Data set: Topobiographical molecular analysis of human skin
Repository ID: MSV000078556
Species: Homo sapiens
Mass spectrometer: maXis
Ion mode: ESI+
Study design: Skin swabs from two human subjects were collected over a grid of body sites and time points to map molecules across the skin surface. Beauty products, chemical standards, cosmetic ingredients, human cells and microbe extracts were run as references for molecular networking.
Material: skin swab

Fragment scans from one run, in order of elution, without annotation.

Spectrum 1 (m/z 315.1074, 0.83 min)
strong (>30%): 149.0576 177.0905
medium (5-30%): 105.0334 106.0324 123.0430 128.9814 139.1100 146.0678 150.0637 167.1390 175.1099 184.0370 219.0360 223.1361 225.9545 227.0915 230.0582 237.0708 239.0862 251.8248 278.1844
weak (<5%): 178.0962

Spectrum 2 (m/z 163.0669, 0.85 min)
strong (>30%): 105.0328
medium (5-30%): 89.0598 106.0357 115.0057 123.0795 134.0496 142.0162
weak (<5%): 103.9406 107.0691 117.0896 125.0936 127.0737 133.1029 149.1134 161.0574

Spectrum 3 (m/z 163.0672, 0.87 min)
strong (>30%): 105.0320
medium (5-30%): 103.0568 106.0348 119.9728 121.0881 123.0784 131.0497 145.0149 161.0449
weak (<5%): 107.0692 114.9653 117.0875 125.9837 133.0571 136.0760 139.9813 143.9944 161.1282

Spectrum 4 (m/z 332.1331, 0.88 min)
strong (>30%): 149.0579
medium (5-30%): 105.0325 150.0617
weak (<5%): 135.0760 137.0565 149.1484 151.0640 171.1026 211.1173 217.0457 246.0532 259.0984 261.9512 267.0016 284.8962 306.9172 312.2589 313.2117

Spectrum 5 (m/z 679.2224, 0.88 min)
strong (>30%): 337.1038 365.1350
medium (5-30%): 105.0387 163.0737 236.9790 338.1062 339.1107 366.1371 367.1402 371.0844 417.0437 486.4936 563.1377 602.8557

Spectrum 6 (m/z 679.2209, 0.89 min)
strong (>30%): 337.1037 365.1331 366.1328
medium (5-30%): 145.0221 158.9000 163.0748 214.9711 257.0768 295.0765 325.2175 338.1042 385.1485

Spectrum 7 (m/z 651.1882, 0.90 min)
strong (>30%): 337.1048
medium (5-30%): 279.9548 338.1069 339.1088 365.1365 533.3133
weak (<5%): 149.0602 217.0750 308.0957 329.9566 336.1063 343.1543 366.1414 370.2234 411.2460 459.1103 511.0506 557.2888 594.4065 637.0892

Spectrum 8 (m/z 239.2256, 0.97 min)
strong (>30%): 105.0321 163.0738
medium (5-30%): 95.0835 109.1009 110.9737 122.0285 136.0760 137.0169 137.1333 164.0755 165.0789 176.0742 176.9326 181.0768 187.0566 192.9346 195.1224 198.9148 205.1144 222.0505 223.2075

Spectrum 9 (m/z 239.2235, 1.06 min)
strong (>30%): 105.0323 163.0735
medium (5-30%): 99.0794 109.0635 110.1082 115.0014 115.0547 135.1128 139.1075 153.0698 154.9920 155.0811 158.0689 164.0808 165.1708 174.9941 202.9617 204.9719 213.0396 219.0476 219.1359 219.2066 220.1053 221.1477
weak (<5%): 95.0804

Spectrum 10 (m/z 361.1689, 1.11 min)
strong (>30%): 105.0314 163.0735
medium (5-30%): 164.0770
weak (<5%): 106.0350 107.0381 165.0792 205.1968 207.0550 249.1092 313.1937 321.1111 331.2121 332.8841 343.1610 359.2272

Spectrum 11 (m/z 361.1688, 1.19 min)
strong (>30%): 163.0731
medium (5-30%): 105.0325 164.0749
weak (<5%): 106.0350 135.0481 162.9476 165.0826 197.0878 205.0972 222.1392 285.2719 294.8780 301.1450 302.8691 303.1044 321.1087 323.2230 343.2104 359.1933

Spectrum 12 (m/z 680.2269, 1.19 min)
strong (>30%): 337.1030 365.1344 366.1347
medium (5-30%): 335.2134 338.1070 401.0803
weak (<5%): 149.0551 151.0643 168.8577 195.0029 250.0892 266.9688 293.1768 311.2791 313.9260 332.9386 337.1673 338.1866 339.1038 351.9318 423.2906

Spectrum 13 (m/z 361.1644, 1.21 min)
strong (>30%): 163.0739
medium (5-30%): 105.0316 106.0351 164.0778
weak (<5%): 91.0483 107.0444 109.0635 111.0386 118.0640 163.1152 165.0808 188.0121 198.0772 243.1054 300.1006 301.1451 320.1636 321.1093 322.8908 339.0465 341.2025

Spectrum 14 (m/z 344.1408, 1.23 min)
strong (>30%): 105.0326 163.0737
medium (5-30%): 164.0764
weak (<5%): 83.0500 91.0540 106.0306 116.9971 127.1096 133.0937 135.1128 149.0624 149.0916 151.0009 165.0750 171.0947 182.9919 183.0985 199.8720 229.0791 230.1607 263.0140 265.2532 289.1298 291.1380 305.0147 321.7521 326.0171 327.0842 327.1381 329.0936 331.1997

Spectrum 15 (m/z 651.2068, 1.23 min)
strong (>30%): 337.1043
medium (5-30%): 149.0567 198.0352 201.9913 230.0099 233.0320 261.1057 327.0626 336.8389 338.1059 339.1150 366.1372 370.9654 421.0317 569.8947 585.4359 595.2543

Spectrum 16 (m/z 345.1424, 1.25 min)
strong (>30%): 105.0316 163.0737 164.0772
medium (5-30%): 106.0347 141.0181 147.1148 181.0125 213.1267 226.9566 286.9905 287.0983 303.0790 309.2061 310.0667 321.1248 328.0965 335.0570

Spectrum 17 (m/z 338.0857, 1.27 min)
strong (>30%): 110.1020 195.1029 197.0070 229.0251 247.0864 257.2232 257.2530 266.9689 273.9890 275.2508 295.0489 295.8589 299.2864 320.0250

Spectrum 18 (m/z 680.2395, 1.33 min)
strong (>30%): 337.1023 365.1342
medium (5-30%): 106.0408 200.0238 220.9940 246.0685 288.8796 308.0011 327.1776 338.1046 340.1198 364.9246 366.1385 367.1382 475.0718 544.9847

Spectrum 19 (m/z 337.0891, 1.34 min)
strong (>30%): 114.0908 133.0800 137.1286 151.0620 167.0105 177.0912 179.0704 251.0461 257.2440 267.0469 273.2227 312.0725

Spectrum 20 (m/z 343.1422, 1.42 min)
strong (>30%): 105.0317 163.0738
medium (5-30%): 106.0334 164.0789 302.8796
weak (<5%): 162.8970 165.0813 217.0778 218.9742 235.2346 241.0917 267.0079 319.0370 327.0712

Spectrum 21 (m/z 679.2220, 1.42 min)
strong (>30%): 337.1013 365.1338 366.1370
medium (5-30%): 138.0240 149.0601 311.1390 316.1352 334.3187 338.1071 339.1013 367.1402 379.2402 462.9390 574.4317
weak (<5%): 336.2992 381.0985 516.9910

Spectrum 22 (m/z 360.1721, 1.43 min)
strong (>30%): 105.0313 163.0736
medium (5-30%): 164.0753
weak (<5%): 92.0546 106.0366 135.0482 157.0806 162.8944 165.0809 207.1353 209.0511 229.2086 232.0740 250.0910 257.2168 275.0397 325.8593 332.1339 342.2610 343.0780

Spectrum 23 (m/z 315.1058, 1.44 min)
strong (>30%): 105.0331 149.0583 177.0884
medium (5-30%): 106.0348 123.0419 134.0450 149.0139 150.0643 178.0841 179.1050 267.1585 272.9237 273.9165 285.0639 296.2009

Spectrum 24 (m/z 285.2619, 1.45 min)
strong (>30%): 95.0860 103.0743 121.0983 125.0990 131.1050 136.1200 139.1076 140.1114 145.1201 150.1373 153.9961 159.1338 173.1542 177.1640 178.1643 181.1615 240.9805 251.1122 265.2451
medium (5-30%): 97.0996 97.9684 105.0788 117.0848 137.1285 146.1206 171.0986 175.0756 205.0318 205.1200 219.1948 225.1124 235.1400 243.2276 245.2335 271.0449 283.2307

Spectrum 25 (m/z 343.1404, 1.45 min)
strong (>30%): 105.0323 163.0723
medium (5-30%): 106.0365 164.0778 181.9874 216.1121
weak (<5%): 162.9629 165.0754 181.0472 183.0941 241.1132 314.0635 319.8826 325.3139

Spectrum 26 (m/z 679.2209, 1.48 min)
strong (>30%): 337.1018 365.1332
medium (5-30%): 163.0740 164.0816 183.0941 267.1508 301.1589 338.1059 364.7842 366.1374 367.1367 368.1487 384.0953 387.0427 399.2073 417.5145 426.0563 469.2614

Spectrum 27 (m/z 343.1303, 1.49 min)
strong (>30%): 163.0739
medium (5-30%): 105.0323 164.0772
weak (<5%): 106.0358 107.0834 114.0652 115.0355 123.0452 124.9869 141.1102 166.0842 183.1032 202.1694 208.0088 213.0774 217.0777 255.0213 267.1605 269.1628 281.2366 289.2042 290.1787 297.1871 300.9243 301.1313 309.0942 311.2125 341.1877 341.3530

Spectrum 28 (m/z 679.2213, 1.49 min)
strong (>30%): 337.1014 365.1333 366.1359
medium (5-30%): 335.1443 338.1054 339.1103 366.0877 408.8098 549.3611
weak (<5%): 104.9973 163.0746 243.1070 291.0634 331.2033 340.1089 344.1451 367.1325 368.1333 373.0745 402.0166 444.8113 525.0823 533.1311

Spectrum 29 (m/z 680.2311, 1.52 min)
strong (>30%): 337.1033 365.1330 366.1359
medium (5-30%): 164.0765 261.1023 307.1434 337.1857 338.1065 339.1091 345.1618 368.1521 613.4406
weak (<5%): 367.1479

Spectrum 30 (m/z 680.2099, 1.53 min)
strong (>30%): 337.1023 365.1345 366.1379
medium (5-30%): 105.0320 107.0383 191.0036 282.9900 337.1603 338.1033 341.1696 364.0556 365.9967 367.1418 369.0229 369.1413 372.2419 507.6670 617.2778 637.3347 672.5665
